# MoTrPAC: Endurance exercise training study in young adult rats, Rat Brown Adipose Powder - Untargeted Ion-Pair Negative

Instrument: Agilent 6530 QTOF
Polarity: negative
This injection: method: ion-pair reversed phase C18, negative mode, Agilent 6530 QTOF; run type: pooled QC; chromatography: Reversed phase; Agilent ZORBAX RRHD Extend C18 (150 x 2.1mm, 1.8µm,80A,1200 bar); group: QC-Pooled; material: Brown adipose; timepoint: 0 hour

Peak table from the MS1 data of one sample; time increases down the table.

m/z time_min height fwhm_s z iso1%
1169.597 15.42 4.3e3 5 1 59
988.159 15.42 3.9e3 7 1 35
1052.335 15.42 3.8e3 9 1 46
1064.554 15.42 3.1e3 4 1 49
1104.684 15.44 7.5e3 5 1 70
665.340 15.44 6.2e3 8 1 31
1189.662 15.44 4.0e3 5 1 62
498.248 15.44 3.4e3 6 - -
1073.135 15.44 3.1e3 7 1 32
630.377 15.44 2.5e3 4 - -
506.325 15.44 2.1e3 6 - -
1008.224 15.45 7.9e3 6 1 30
774.566 15.45 7.7e3 4 1 51
729.384 15.45 5.5e3 5 1 46
1093.202 15.45 5.4e3 6 1 30
435.252 15.45 4.5e3 6 - -
748.550 15.45 4.0e3 4 1 36
633.352 15.45 3.7e3 6 1 44
729.424 15.45 3.2e3 6 - -
529.427 15.45 2.6e3 7 - -
435.129 15.45 2.2e3 4 - -
335.220 15.47 1.1e4 6 1 25
923.246 15.47 1.1e4 6 1 37
395.248 15.47 7.2e3 5 - -
848.581 15.47 4.9e3 4 1 53
507.442 15.47 4.3e3 4 - -
1178.179 15.47 4.0e3 5 1 34
826.787 15.47 3.7e3 5 - -
911.764 15.47 3.6e3 5 - -
255.230 15.47 3.5e3 8 - -
420.199 15.47 3.0e3 6 - -
821.436 15.47 2.8e3 5 - -
822.437 15.47 2.7e3 4 - -
457.401 15.47 2.4e3 6 - -
741.809 15.49 5.3e3 5 - -
511.305 15.49 4.5e3 5 1 32
996.741 15.49 3.0e3 5 - -
1081.715 15.49 2.6e3 8 - -
655.472 15.50 2.9e3 4 - -
1094.651 15.52 7.2e3 5 1 74
